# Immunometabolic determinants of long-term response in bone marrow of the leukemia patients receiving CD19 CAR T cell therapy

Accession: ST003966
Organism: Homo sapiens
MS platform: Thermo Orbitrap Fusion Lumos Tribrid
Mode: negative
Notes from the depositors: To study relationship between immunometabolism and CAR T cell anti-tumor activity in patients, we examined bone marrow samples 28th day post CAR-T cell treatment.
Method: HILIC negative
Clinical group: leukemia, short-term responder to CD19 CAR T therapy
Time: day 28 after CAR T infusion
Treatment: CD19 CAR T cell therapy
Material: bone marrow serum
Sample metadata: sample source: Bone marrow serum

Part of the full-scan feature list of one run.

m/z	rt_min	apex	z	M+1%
163.077	1.05	6.2e5	-	-
257.212	1.05	5.2e5	-	-
361.202	1.05	3.9e5	-	-
335.223	1.05	2.8e5	-	-
429.302	1.06	8.9e5	-	-
180.879	1.07	2.4e5	-	-
353.061	1.07	1.5e5	-	-
233.166	1.07	1.4e5	-	-
204.946	1.07	8.4e4	-	-
178.880	1.08	4.4e5	-	-
146.908	1.08	3.3e5	-	-
158.901	1.08	2.7e5	-	-
148.907	1.08	1.7e5	-	-
155.907	1.08	1.1e5	-	-
288.003	1.08	8.5e4	-	-
252.038	1.09	1.2e6	-	-
73.030	1.09	9.4e5	-	-
259.999	1.09	1.9e5	-	-
252.025	1.09	1.7e5	-	-
361.166	1.09	1.0e5	-	-
761.582	1.10	6.4e5	1	46
759.567	1.10	6.4e5	1	42
161.046	1.10	1.5e5	-	-
733.551	1.11	2.2e5	-	-
197.082	1.11	8.5e4	-	-
180.103	1.12	1.3e5	-	-
89.027	1.12	1.1e5	-	-
408.049	1.13	4.4e5	-	-
154.099	1.13	2.5e5	-	-
271.963	1.13	1.4e5	-	-
134.895	1.14	1.1e6	-	-
136.892	1.14	3.4e5	-	-
131.944	1.14	2.5e5	-	-
142.944	1.14	2.1e5	-	-
128.950	1.14	1.3e5	-	-
133.924	1.14	9.6e4	-	-
113.926	1.14	8.8e4	-	-
509.289	1.14	8.1e4	-	-
132.923	1.15	8.5e5	-	-
352.057	1.15	8.0e5	-	-
341.966	1.15	4.9e5	1	16
288.009	1.15	2.1e5	-	-
334.048	1.15	1.6e5	-	-
135.895	1.15	1.1e5	-	-
279.995	1.15	9.0e4	-	-
212.911	1.15	8.2e4	-	-
508.341	1.16	9.5e5	1	28
101.934	1.16	4.3e5	-	-
116.921	1.16	2.1e5	-	-
89.026	1.16	1.4e5	-	-
102.932	1.16	1.1e5	-	-
303.146	1.16	1.1e5	-	-
217.003	1.16	7.9e4	-	-
578.347	1.17	1.2e6	1	33
602.347	1.17	8.6e5	1	31
480.310	1.17	6.5e5	1	24
331.192	1.17	5.4e5	1	20
506.325	1.17	5.4e5	-	-
421.224	1.17	5.1e5	1	24
604.362	1.17	3.8e5	-	-
254.060	1.17	3.4e5	-	-
504.310	1.17	2.8e5	-	-
298.015	1.17	2.8e5	-	-
528.310	1.17	2.4e5	-	-
217.042	1.17	2.3e5	-	-
98.939	1.17	1.9e5	-	-
347.997	1.17	1.6e5	-	-
585.353	1.17	1.6e5	-	-
263.950	1.17	1.4e5	-	-
212.050	1.17	1.3e5	-	-
192.981	1.17	1.2e5	-	-
194.989	1.17	1.1e5	-	-
393.278	1.17	9.3e4	-	-
119.017	1.18	1.2e6	-	-
124.122	1.18	5.0e5	-	-
258.044	1.18	1.7e5	-	-
205.035	1.18	1.6e5	-	-
211.059	1.18	9.3e4	-	-
196.994	1.18	8.2e4	-	-
230.013	1.19	6.3e5	-	-
95.025	1.19	1.5e5	-	-
424.198	1.19	1.4e5	-	-
263.940	1.19	1.3e5	-	-
399.221	1.19	1.1e5	-	-
319.228	1.20	8.8e5	1	24
115.040	1.20	6.3e5	-	-
313.275	1.20	4.3e5	-	-
179.038	1.20	4.3e5	-	-
76.970	1.20	1.0e5	-	-
365.247	1.20	8.6e4	-	-
177.041	1.20	8.1e4	-	-
191.002	1.21	1.2e6	-	-
269.131	1.21	4.1e5	-	-
313.120	1.21	3.2e5	-	-
415.322	1.21	2.5e5	-	-
84.951	1.21	2.4e5	-	-
248.080	1.21	1.7e5	-	-
151.051	1.21	1.7e5	-	-
175.025	1.21	1.7e5	-	-
222.992	1.21	1.6e5	-	-
195.033	1.21	1.4e5	-	-
114.020	1.21	1.2e5	-	-
116.933	1.21	1.1e5	-	-
169.087	1.21	9.1e4	-	-
281.213	1.21	8.4e4	-	-
82.954	1.22	6.0e5	-	-
295.228	1.22	5.0e5	1	24
180.061	1.22	3.0e5	-	-
227.165	1.22	2.9e5	-	-
411.185	1.22	2.4e5	-	-
139.007	1.22	2.4e5	-	-
245.049	1.22	2.1e5	-	-
136.991	1.22	1.1e5	-	-
211.098	1.22	1.1e5	-	-
166.015	1.22	1.1e5	-	-
163.040	1.22	9.7e4	-	-
367.285	1.22	7.6e4	-	-
265.148	1.23	3.8e5	-	-
169.123	1.23	2.2e5	-	-
378.164	1.23	1.9e5	-	-
327.291	1.23	1.7e5	-	-
208.976	1.23	1.5e5	-	-
267.233	1.23	1.3e5	-	-
199.098	1.23	1.1e5	-	-
341.196	1.23	1.1e5	-	-
131.035	1.23	9.6e4	-	-
309.280	1.23	9.5e4	-	-
405.301	1.23	8.0e4	-	-
143.108	1.24	1.3e5	-	-
308.071	1.24	1.1e5	-	-
171.066	1.24	8.3e4	-	-
116.072	1.24	8.2e4	-	-
409.333	1.25	3.0e5	-	-
337.238	1.25	2.0e5	-	-
311.296	1.25	1.8e5	-	-
379.214	1.25	1.7e5	-	-
299.149	1.25	1.3e5	-	-
292.192	1.25	1.1e5	-	-
377.200	1.25	5.3e5	1	29
357.087	1.25	2.1e5	-	-
341.270	1.25	2.0e5	-	-
193.090	1.25	1.9e5	-	-
187.979	1.25	1.6e5	-	-
260.023	1.25	1.5e5	-	-
197.155	1.25	1.2e5	-	-
420.055	1.26	4.1e5	-	-
269.249	1.26	3.7e5	-	-
321.029	1.26	3.3e5	-	-
285.271	1.26	2.0e5	-	-
327.254	1.26	1.1e5	-	-
117.056	1.26	9.5e4	-	-
257.176	1.26	8.6e4	-	-
239.075	1.27	6.4e5	-	-
296.071	1.27	4.5e5	-	-
561.488	1.27	3.8e5	-	-
79.957	1.27	3.6e5	-	-
505.426	1.27	3.5e5	1	34
98.956	1.27	2.7e5	-	-
533.458	1.27	2.3e5	-	-
375.184	1.27	2.0e5	-	-
241.217	1.27	2.0e5	-	-
178.994	1.27	1.7e5	-	-
167.108	1.27	1.6e5	-	-
235.972	1.27	1.5e5	-	-
620.455	1.27	1.4e5	-	-
389.125	1.27	1.4e5	-	-
206.155	1.27	1.3e5	-	-
165.019	1.27	1.2e5	-	-
125.991	1.27	1.1e5	-	-
353.216	1.27	1.0e5	-	-
166.994	1.27	9.9e4	-	-
410.337	1.27	9.6e4	-	-
313.175	1.27	9.5e4	-	-
205.051	1.27	9.1e4	-	-
251.037	1.27	8.3e4	-	-
411.348	1.28	7.8e5	1	24
531.442	1.28	6.4e5	1	39
233.155	1.28	3.3e5	-	-
239.086	1.28	3.2e5	-	-
479.411	1.28	2.0e5	-	-
497.385	1.28	1.7e5	-	-
127.015	1.28	1.6e5	-	-
481.427	1.28	1.4e5	-	-
298.087	1.28	1.1e5	-	-
185.082	1.28	1.1e5	-	-
503.411	1.29	1.4e6	1	39
218.997	1.29	1.1e6	-	-
477.395	1.29	6.7e5	1	41
371.190	1.29	6.4e5	-	-
515.411	1.29	6.3e5	1	30
267.124	1.29	4.9e5	-	-
199.134	1.29	3.1e5	-	-
363.145	1.29	2.8e5	-	-
195.139	1.29	2.7e5	-	-
463.380	1.29	2.5e5	1	41
179.071	1.29	2.5e5	-	-
453.395	1.29	2.3e5	-	-
138.020	1.29	2.0e5	-	-
250.145	1.29	1.4e5	-	-
365.197	1.29	1.3e5	-	-
287.003	1.29	1.1e5	-	-
151.071	1.29	1.1e5	-	-
549.453	1.30	1.4e6	1	38
451.380	1.30	9.4e5	1	36
199.007	1.30	5.1e5	-	-
285.125	1.30	5.1e5	-	-
182.989	1.30	3.9e5	-	-
527.411	1.30	3.5e5	-	-
439.380	1.30	2.8e5	-	-
553.427	1.30	1.9e5	-	-
160.911	1.30	1.6e5	-	-
251.096	1.30	1.6e5	-	-
167.035	1.30	1.5e5	-	-
172.040	1.30	1.4e5	-	-
160.943	1.30	1.4e5	-	-
107.050	1.30	9.4e4	-	-
451.343	1.31	1.0e6	1	40
499.380	1.31	9.7e5	1	32
459.349	1.31	6.4e5	1	30
437.364	1.31	4.4e5	-	-
93.009	1.31	3.9e5	-	-
395.317	1.31	3.9e5	-	-
104.010	1.31	1.3e5	-	-
423.349	1.32	1.4e6	1	26
435.348	1.32	1.3e6	1	29
571.437	1.32	7.5e5	1	43
443.211	1.32	5.8e5	-	-
305.216	1.32	4.9e5	-	-
397.333	1.32	2.8e5	-	-
487.380	1.32	1.8e5	-	-
288.003	1.32	1.7e5	-	-
215.002	1.32	1.1e5	-	-
431.317	1.33	1.4e6	1	28
547.437	1.33	1.0e6	1	35
579.499	1.33	1.0e6	1	37
471.348	1.33	9.4e5	1	31
461.364	1.33	8.3e5	1	26
405.301	1.33	7.3e5	1	33
551.468	1.33	6.9e5	1	32
469.354	1.33	5.3e5	-	-
277.184	1.33	4.9e5	-	-
569.478	1.33	3.6e5	-	-
330.032	1.33	2.5e5	-	-
481.390	1.33	2.5e5	-	-
581.515	1.33	2.4e5	-	-
160.937	1.33	2.2e5	-	-
248.973	1.33	2.1e5	-	-
405.374	1.33	1.1e5	-	-
545.422	1.34	1.2e6	1	37
134.061	1.34	9.6e5	-	-
408.049	1.34	9.2e5	-	-
589.119	1.34	5.8e5	3	123
403.359	1.34	5.3e5	-	-
291.200	1.34	5.1e5	-	-
407.317	1.34	4.7e5	1	40
73.515	1.34	4.5e5	-	-
652.115	1.34	3.6e5	-	-
73.514	1.34	3.1e5	-	-
150.056	1.34	2.7e5	-	-
543.406	1.34	2.4e5	-	-
92.051	1.34	2.3e5	-	-
469.332	1.34	2.2e5	-	-
553.484	1.34	2.0e5	-	-
510.344	1.34	1.9e5	-	-
587.433	1.34	1.8e5	-	-
381.301	1.34	1.5e5	-	-
433.333	1.35	1.4e6	1	34
515.374	1.35	1.2e6	1	31
397.169	1.35	1.2e6	1	24
393.301	1.35	1.1e6	1	26
425.328	1.35	5.1e5	1	29
388.253	1.35	5.0e5	-	-
249.008	1.35	4.6e5	-	-
479.375	1.35	3.6e5	-	-
347.296	1.35	2.2e5	-	-
401.343	1.35	1.9e5	-	-
453.232	1.35	1.9e5	-	-
513.359	1.35	1.6e5	-	-
453.359	1.36	1.0e6	1	32
285.244	1.36	7.2e5	-	-
178.297	1.36	3.7e5	-	-
508.329	1.36	2.6e5	-	-
454.282	1.36	2.3e5	-	-
477.359	1.36	2.3e5	-	-
475.343	1.36	2.2e5	-	-
441.302	1.36	1.8e5	-	-
98.025	1.36	1.2e5	-	-
638.465	1.36	1.1e5	-	-
227.997	1.37	1.4e6	-	-
429.301	1.37	1.4e6	1	32
567.463	1.37	1.2e6	1	40
520.409	1.37	1.2e6	-	-
565.448	1.37	9.0e5	1	42
449.328	1.37	7.1e5	1	35
523.437	1.37	7.0e5	1	35
658.491	1.37	4.9e5	-	-
411.312	1.37	4.3e5	-	-
423.312	1.37	3.2e5	-	-
369.301	1.37	2.7e5	-	-
309.244	1.37	2.7e5	-	-
590.452	1.37	2.7e5	-	-
500.324	1.37	2.4e5	-	-
636.450	1.37	2.3e5	-	-
355.285	1.37	1.8e5	-	-
610.478	1.37	1.5e5	-	-
158.912	1.37	1.5e5	-	-
356.172	1.38	1.1e6	-	-
207.066	1.38	1.1e6	-	-
656.475	1.38	6.8e5	1	47
526.339	1.38	5.0e5	-	-
530.370	1.38	4.7e5	-	-
528.355	1.38	4.7e5	1	38
487.343	1.38	4.4e5	1	37
654.460	1.38	4.4e5	1	46
220.147	1.38	4.3e5	-	-
563.432	1.38	3.7e5	1	44
407.171	1.38	2.0e5	-	-
524.323	1.38	1.8e5	-	-
525.452	1.38	1.8e5	-	-
165.092	1.39	1.4e6	-	-
600.413	1.39	1.1e6	1	34
341.270	1.39	9.3e5	-	-
161.914	1.39	8.8e5	-	-
245.067	1.39	6.8e5	2	34
513.415	1.39	5.3e5	1	39
409.296	1.39	4.8e5	1	30
469.389	1.39	4.2e5	1	36
580.386	1.39	3.8e5	-	-
93.035	1.39	3.7e5	-	-
367.286	1.39	3.7e5	-	-
574.397	1.39	3.3e5	-	-
459.312	1.39	3.3e5	-	-
321.244	1.39	3.1e5	-	-
415.286	1.39	2.9e5	-	-
554.370	1.39	2.7e5	-	-
582.402	1.39	2.7e5	-	-
556.385	1.39	2.4e5	-	-
552.354	1.39	2.2e5	-	-
421.297	1.39	1.8e5	-	-
369.029	1.39	1.6e5	-	-
250.145	1.39	1.3e5	-	-
297.244	1.40	1.3e6	1	18
399.185	1.40	1.1e6	1	21
239.075	1.40	1.1e6	2	23
193.090	1.40	9.7e5	-	-
363.254	1.40	9.6e5	1	25
325.239	1.40	7.5e5	-	-
185.118	1.40	7.4e5	-	-
315.254	1.40	6.8e5	1	22
289.992	1.40	4.8e5	-	-
467.338	1.40	3.9e5	1	27
602.428	1.40	3.6e5	-	-
251.129	1.40	3.6e5	-	-
609.474	1.40	3.4e5	-	-
403.286	1.40	3.4e5	-	-
327.254	1.40	3.4e5	-	-
611.490	1.40	2.7e5	-	-
197.049	1.40	2.6e5	-	-
169.018	1.40	2.5e5	-	-
193.051	1.40	2.3e5	-	-
502.339	1.40	2.3e5	-	-
383.045	1.40	2.3e5	-	-
598.397	1.40	2.0e5	-	-
559.400	1.40	2.0e5	-	-
544.349	1.40	2.0e5	-	-
546.365	1.40	1.8e5	-	-
383.280	1.40	1.3e5	-	-
239.085	1.41	1.0e6	-	-
309.171	1.41	1.0e6	1	19
391.177	1.41	9.9e5	1	21
507.369	1.41	9.7e5	1	31
299.259	1.41	9.5e5	-	-
353.270	1.41	9.5e5	1	27
205.051	1.41	9.0e5	-	-
533.385	1.41	7.0e5	1	33
253.145	1.41	6.2e5	-	-
295.228	1.41	5.9e5	-	-
339.066	1.41	5.0e5	-	-
211.134	1.41	4.3e5	-	-
433.296	1.41	3.6e5	-	-
299.223	1.41	3.5e5	-	-
209.155	1.41	3.4e5	-	-
71.014	1.41	3.0e5	-	-
277.144	1.41	2.8e5	-	-
207.139	1.41	1.9e5	-	-
337.239	1.42	1.4e6	1	21
377.270	1.42	1.1e6	1	22
263.129	1.42	1.1e6	-	-
182.046	1.42	1.1e6	-	-
377.161	1.42	8.9e5	1	23
243.197	1.42	8.5e5	-	-
349.239	1.42	8.2e5	1	18
407.281	1.42	7.2e5	1	31
267.197	1.42	7.0e5	-	-
183.103	1.42	6.6e5	-	-
379.286	1.42	5.6e5	-	-
505.354	1.42	5.0e5	1	35
531.370	1.42	3.5e5	1	43
361.238	1.42	3.0e5	-	-
209.082	1.42	2.7e5	-	-
